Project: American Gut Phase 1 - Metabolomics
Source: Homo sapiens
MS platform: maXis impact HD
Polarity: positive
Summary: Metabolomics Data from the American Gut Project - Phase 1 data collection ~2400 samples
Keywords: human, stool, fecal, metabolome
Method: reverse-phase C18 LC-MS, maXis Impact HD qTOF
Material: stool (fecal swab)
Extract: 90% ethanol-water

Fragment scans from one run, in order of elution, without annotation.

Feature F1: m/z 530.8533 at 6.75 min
87.0441;9
89.0582;15
133.0848;25
177.1122;12
188.1058;5
211.2056;5
231.2096;18
255.2328;100
256.2328;25
275.1059;7
350.2718;6
353.2321;5
457.2745;5
508.3685;6
522.3399;8
523.3405;6
529.3010;64
530.8480;7

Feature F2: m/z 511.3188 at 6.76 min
89.0585;16
117.0900;4
133.0847;11
166.0886;4
211.2062;5
221.1439;4
227.1992;89
228.2038;14
253.2113;3
255.2319;90
256.2370;11
331.2662;4
465.3289;3
491.3836;4
500.3203;4
508.3003;6
509.3174;5
511.3193;100

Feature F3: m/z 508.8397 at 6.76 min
89.0589;14
133.0847;14
166.0891;4
177.1102;6
210.1147;4
227.1995;77
228.2012;10
255.2313;100
256.2349;17
465.3415;4
491.3713;3
500.3309;5
500.8303;4
506.3178;5
507.2869;14

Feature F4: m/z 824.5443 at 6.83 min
255.2306;3
256.2352;4
257.2379;2
595.3270;3
820.5915;3
824.5441;100

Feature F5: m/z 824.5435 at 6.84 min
255.2311;4
256.2350;2
595.3292;2
820.5953;2
821.5874;1
824.5432;100

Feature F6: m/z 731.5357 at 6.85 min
89.0590;6
133.0852;6
255.2314;100
256.2349;17
713.5062;8
731.5351;21

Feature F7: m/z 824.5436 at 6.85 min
255.2313;4
256.2356;3
595.3302;2
820.5927;3
821.5840;2
824.5442;100

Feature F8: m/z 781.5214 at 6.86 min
779.5139;100
781.5219;11

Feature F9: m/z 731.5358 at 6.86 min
89.0587;6
133.0851;7
255.2315;100
256.2350;17
713.5053;12
714.5116;4
731.5354;32

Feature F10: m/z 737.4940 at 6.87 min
735.4882;100
737.4942;10

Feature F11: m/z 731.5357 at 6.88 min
89.0594;6
133.0853;6
255.2316;100
256.2348;18
713.5055;10
731.5359;23

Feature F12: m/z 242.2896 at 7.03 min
83.0851;36
85.1006;100
114.0824;35
123.1156;39
147.0567;41
156.9283;56
167.1427;39
199.1288;50
207.9883;44
239.2564;32

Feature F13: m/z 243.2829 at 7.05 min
83.0863;9
85.1029;18
113.1309;6
127.1508;5
131.0878;6
169.1729;7
219.1967;5
243.2869;100

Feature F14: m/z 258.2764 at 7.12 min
127.1074;11
175.1472;21
239.2301;12
240.2718;16
256.2399;21
256.2607;52
256.2967;13
258.2793;100

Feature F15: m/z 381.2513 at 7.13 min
85.1020;32
87.0458;38
97.1022;32
100.0755;22
118.0537;39
121.0978;29
131.8596;51
209.1294;24
227.2058;26
241.1443;41
261.2216;35
285.8498;41
306.2725;33
319.2278;32
321.2451;100
362.2876;28
364.8972;38
379.3304;28

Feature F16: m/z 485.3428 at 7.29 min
134.0995;4
142.0914;6
149.1287;4
151.1537;4
161.1302;10
162.1433;5
165.1620;4
191.1749;4
228.2323;4
229.9060;6
259.1800;4
275.1979;5
289.2505;5
369.2986;5
482.3664;4
482.4121;6
483.3440;5
485.3441;100

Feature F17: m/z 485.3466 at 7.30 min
89.0605;6
125.1315;7
163.1464;8
165.0874;7
171.1140;8
177.1139;8
215.1370;6
225.1862;12
225.2159;8
242.2933;6
267.7212;8
291.2434;8
351.2736;8
381.3114;8
423.3329;7
482.3415;11
483.3778;8
485.3464;100

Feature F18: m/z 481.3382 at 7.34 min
89.0596;20
90.0630;3
109.1027;3
133.0848;22
155.0962;6
177.1101;12
221.1368;7
283.2628;100
284.2659;27
479.3325;13

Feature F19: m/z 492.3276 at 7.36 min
89.0597;9
166.0888;6
171.1389;12
177.1098;4
188.1036;3
239.2394;6
283.2627;100
284.2643;23
473.3568;3

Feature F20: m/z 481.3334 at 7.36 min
87.0443;5
89.0585;18
131.0701;4
133.0844;24
177.1130;16
221.1385;6
239.2369;4
283.2623;100
284.2663;20
479.3367;17

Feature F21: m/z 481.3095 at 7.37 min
87.0446;4
89.0584;19
131.0693;3
133.0847;19
155.0987;6
177.1117;10
221.1367;4
283.2620;83
284.2647;16
479.3324;6
481.3061;100

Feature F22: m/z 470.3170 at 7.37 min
89.0587;9
95.0817;5
97.0983;5
109.0985;4
133.0857;15
144.0732;4
177.1102;5
188.0978;5
215.1847;3
239.2376;8
283.2613;100
284.2676;25
329.2383;4
451.3630;3
470.3152;11

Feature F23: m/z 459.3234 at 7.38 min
87.0423;4
89.0587;29
95.0825;4
131.0701;4
133.0852;25
155.0984;4
177.1109;20
221.1403;6
239.2346;4
283.2623;100
284.2655;13
310.3112;7
457.3491;62

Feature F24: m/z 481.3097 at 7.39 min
89.0592;12
133.0847;18
177.1107;9
221.1389;2
239.2361;3
265.1617;2
283.2631;78
284.2657;13
481.3071;100

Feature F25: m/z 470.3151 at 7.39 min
85.1007;5
89.0572;4
95.0856;3
109.1004;4
118.9111;6
133.0835;9
135.1176;4
167.0916;5
175.1040;4
210.1183;4
239.2373;15
283.2629;100
284.2683;23
285.2722;4
287.1678;3
353.2259;4
378.2257;4
449.3554;3

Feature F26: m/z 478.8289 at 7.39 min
85.0656;3
89.0594;7
107.0704;4
133.0857;19
171.1351;4
175.0961;3
177.1090;5
199.1305;3
199.1727;4
239.2330;5
240.2401;3
255.2335;15
283.2631;100
284.2640;23

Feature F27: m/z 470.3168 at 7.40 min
81.0688;3
89.0588;5
109.0998;3
133.0846;9
144.0782;3
166.0869;4
177.1098;6
178.1128;4
188.1044;11
239.2356;9
283.2636;100
284.2679;17
285.2671;4
322.3150;3
470.3177;8

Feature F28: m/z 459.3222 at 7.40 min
89.0586;23
95.0849;4
109.0996;4
133.0845;24
177.1118;11
199.1684;4
221.1353;3
239.2385;3
283.2617;100
284.2645;13
457.3502;15

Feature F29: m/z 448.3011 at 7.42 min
83.0856;12
85.0965;11
89.0578;20
95.0866;9
98.9821;11
109.0980;13
133.0891;14
144.0753;7
147.0463;9
171.1354;21
196.1629;8
219.2083;8
239.2373;15
281.1463;7
283.2632;100
284.2670;22
420.7995;7
437.2421;13

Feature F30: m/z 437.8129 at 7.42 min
85.1056;6
89.0597;45
96.0880;8
98.9836;23
107.0688;6
109.0995;5
132.9993;5
133.0852;59
177.1096;6
221.1325;7
239.2400;8
248.0243;5
283.2626;100
284.2650;21
285.2677;6
353.2173;5
354.9827;6
377.2629;5

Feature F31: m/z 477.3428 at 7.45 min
80.0548;6
98.0756;5
99.0769;5
109.1016;6
171.1296;7
190.0796;9
199.1780;8
227.1995;8
237.2128;7
245.1496;5
255.2303;100
256.2341;23
258.2018;7
283.2604;44
332.0932;6
332.2644;5
371.2419;5
382.3622;5

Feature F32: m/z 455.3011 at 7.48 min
98.9842;13
102.0637;10
124.0758;9
137.1357;9
139.1459;8
159.0921;8
189.1664;9
215.1840;8
219.0500;13
226.1835;8
239.2342;9
259.0603;9
307.2634;8
395.7386;11
409.3598;9
436.3291;11
437.3322;13
455.3007;100

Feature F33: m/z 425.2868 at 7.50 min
97.1041;6
107.0864;6
137.0910;6
137.1263;4
149.0896;4
165.0896;15
217.2021;6
218.9875;4
219.1641;9
235.1665;5
259.2460;4
287.2360;5
289.2440;5
291.2863;6
322.3082;6
346.2794;5
400.3824;7
425.2919;100

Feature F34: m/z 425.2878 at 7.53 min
85.0987;4
109.1021;4
111.1213;5
115.0713;5
159.8196;4
176.0932;4
191.1683;4
203.0905;4
205.1263;12
215.1718;5
215.9069;5
219.1315;4
277.1268;4
283.2630;4
309.2791;8
321.1456;4
347.2046;5
425.2921;100

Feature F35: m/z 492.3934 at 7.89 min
87.0432;7
89.0584;32
95.0855;3
131.0708;3
133.0858;12
134.0878;4
171.1352;17
175.0947;4
177.1137;10
221.1403;4
227.2013;7
265.1628;3
267.2638;4
283.2662;4
297.2792;29
298.2831;3
311.2946;100
312.2954;17

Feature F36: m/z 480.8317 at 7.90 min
89.0584;11
97.0998;8
117.0808;9
123.1215;12
151.1475;8
171.1332;18
175.1366;20
217.1693;15
227.1967;23
261.1310;8
303.3125;16
311.0150;14
311.2900;100
323.1853;10
444.4931;8
476.3525;8
478.3171;8
479.2969;17

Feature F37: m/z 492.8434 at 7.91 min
89.0590;20
133.0852;15
171.1359;4
177.1095;9
221.1412;5
297.2809;9
311.2941;100
312.2979;17

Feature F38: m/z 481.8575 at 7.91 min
89.0607;4
95.0844;4
97.1002;7
117.0872;4
124.0788;3
171.1367;8
188.1042;5
202.1091;4
210.1170;6
242.2117;4
249.2607;4
265.1678;6
267.2674;6
283.1768;7
311.2943;100
312.2963;10
463.3960;7
480.2974;6

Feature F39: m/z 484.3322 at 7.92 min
89.0602;8
109.0984;3
123.1186;5
133.0911;7
142.0863;4
166.0915;3
188.1013;5
202.1053;18
220.1194;4
267.2687;3
268.2718;3
311.2569;5
311.2943;100
312.2961;21
321.2361;4
351.2037;3
481.3514;7
482.3516;3

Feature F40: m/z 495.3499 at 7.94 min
80.0531;3
89.0589;11
133.0843;19
177.1112;13
199.1227;4
221.1368;4
267.2686;3
311.2942;100
312.2946;20
313.2931;4

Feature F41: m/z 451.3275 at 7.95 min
89.0580;33
97.0988;8
98.9841;11
131.0675;6
133.0857;33
134.0894;8
171.1370;10
177.1082;26
183.1815;7
227.2022;6
228.2020;6
267.2705;5
268.2660;6
298.2791;6
311.2925;100
312.2991;13
318.1982;7
427.2787;5

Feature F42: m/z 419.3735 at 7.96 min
89.0590;51
123.1120;7
133.0834;12
138.8178;6
151.0961;7
177.1090;25
178.1163;7
195.1219;48
226.0965;5
310.2289;6
357.3346;6
417.2879;7
419.3776;100

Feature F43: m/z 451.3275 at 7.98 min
83.0843;8
89.0575;26
95.0872;8
120.0790;5
133.0841;28
155.0977;10
171.1329;11
175.1038;5
177.1100;22
178.1158;5
221.1335;6
227.1994;6
255.2357;4
265.1670;6
267.2591;5
311.2928;100
312.2998;13
353.2148;6

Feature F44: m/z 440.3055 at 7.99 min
81.0666;16
87.0416;16
89.0584;16
129.0545;23
133.0838;22
135.1136;13
148.9325;14
161.1187;14
179.1715;13
214.0979;13
227.1958;18
263.2770;19
267.2697;41
309.1909;12
311.2923;100
312.2702;16
437.2344;14
438.5052;40

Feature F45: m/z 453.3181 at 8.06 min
86.1016;4
98.9837;9
146.1156;7
171.1362;6
183.1747;7
200.0068;5
221.1417;8
311.2968;31
387.7112;8
396.1925;4
417.3151;4
418.2399;6
433.3641;5
438.2164;5
451.3430;8
453.3214;100

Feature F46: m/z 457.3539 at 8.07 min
95.0826;6
111.1183;5
123.1200;7
127.1084;6
133.0995;4
159.0917;7
165.1240;5
172.1216;4
175.0959;4
179.1099;4
189.1062;5
199.1312;5
237.2151;5
311.2940;100
312.2949;19
337.3068;7
388.2626;6
438.3427;4

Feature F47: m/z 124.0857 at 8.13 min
83.0595;10
124.0865;100

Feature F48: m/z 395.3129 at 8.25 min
79.0500;6
83.0822;14
84.0880;10
123.1194;7
125.1276;9
133.1003;9
168.0741;13
181.1968;10
238.1299;6
253.1954;8
259.1631;7
341.2201;8
349.3009;7
363.2881;8
375.3331;8
393.2046;13
393.3275;18
395.3114;100

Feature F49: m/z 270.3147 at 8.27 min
252.2591;10
270.3108;100

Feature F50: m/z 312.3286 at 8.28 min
113.0580;4
131.0846;6
187.1492;4
188.9603;4
195.1740;3
270.2600;3
271.2805;10
310.3139;10
312.3266;100

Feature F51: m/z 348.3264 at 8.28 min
166.1256;8
180.1402;7
284.2704;9
346.0923;6
348.3283;100

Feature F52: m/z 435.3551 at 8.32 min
98.9832;100
116.9976;14
137.1364;3
283.2551;3
433.3024;6

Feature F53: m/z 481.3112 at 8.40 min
89.0591;69
111.0782;57
121.0999;100
123.1117;51
126.0938;45
163.0954;57
171.1351;45
186.1393;43
237.1203;63
239.1585;65
256.2354;45
262.2524;43
345.3165;51
409.2679;49
421.4211;47
462.9226;55
464.2977;55
479.5310;78

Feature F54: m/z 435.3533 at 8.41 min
81.0673;7
98.9836;100
116.9936;14
147.0777;5
164.0840;5
165.0867;5
191.1031;5
192.1115;4
197.0134;7
198.9964;4
213.0107;8
247.0106;5
283.2677;9
287.2361;4
393.2978;11
394.2961;7
433.2981;11
433.3569;5

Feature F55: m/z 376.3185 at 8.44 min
87.0469;6
95.0883;8
98.9871;7
99.1169;6
110.0567;11
111.0632;4
151.0946;4
172.1173;5
192.0966;5
195.1172;9
203.1729;4
322.2760;6
374.1774;3
374.3127;10
374.3400;8
374.3761;5
376.3233;100

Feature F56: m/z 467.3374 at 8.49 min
121.1005;8
125.0974;7
149.1347;11
150.0486;7
175.1162;7
200.9836;8
225.1881;8
227.1987;9
260.0845;6
312.3044;10
340.3396;7
341.2860;7
345.3512;9
411.2029;7
431.3256;8
464.3854;10
464.5151;7
467.3376;100

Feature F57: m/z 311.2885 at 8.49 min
95.0730;60
123.1187;80
145.9537;100
208.2063;45
241.1497;47
271.1719;80
292.1734;85
295.0339;55
309.2749;52

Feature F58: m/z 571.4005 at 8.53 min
81.0305;14
86.0618;5
115.1116;16
116.1148;5
117.0921;10
135.1158;4
173.1530;20
175.1312;7
185.1323;8
186.1226;4
189.1613;4
214.1583;13
227.1974;5
231.1997;4
243.1747;8
557.4583;8
568.5657;5
569.4032;100

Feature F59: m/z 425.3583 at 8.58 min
81.0675;5
83.0836;6
87.0435;4
97.0990;3
117.0897;6
151.1425;3
172.1379;5
215.0432;3
223.1151;3
241.2330;3
243.1333;4
309.1852;4
324.3135;4
347.2548;3
402.7484;4
423.3069;8
423.3593;7
425.3636;100

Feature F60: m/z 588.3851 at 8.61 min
81.0720;10
89.0559;5
115.1112;17
117.0900;22
171.1303;6
173.1525;8
175.1311;5
199.1695;9
227.2002;100
228.2047;34
255.2301;5
283.2620;7
311.2949;11
333.1935;7
345.3517;7
585.4308;28
586.4210;19
588.3875;75
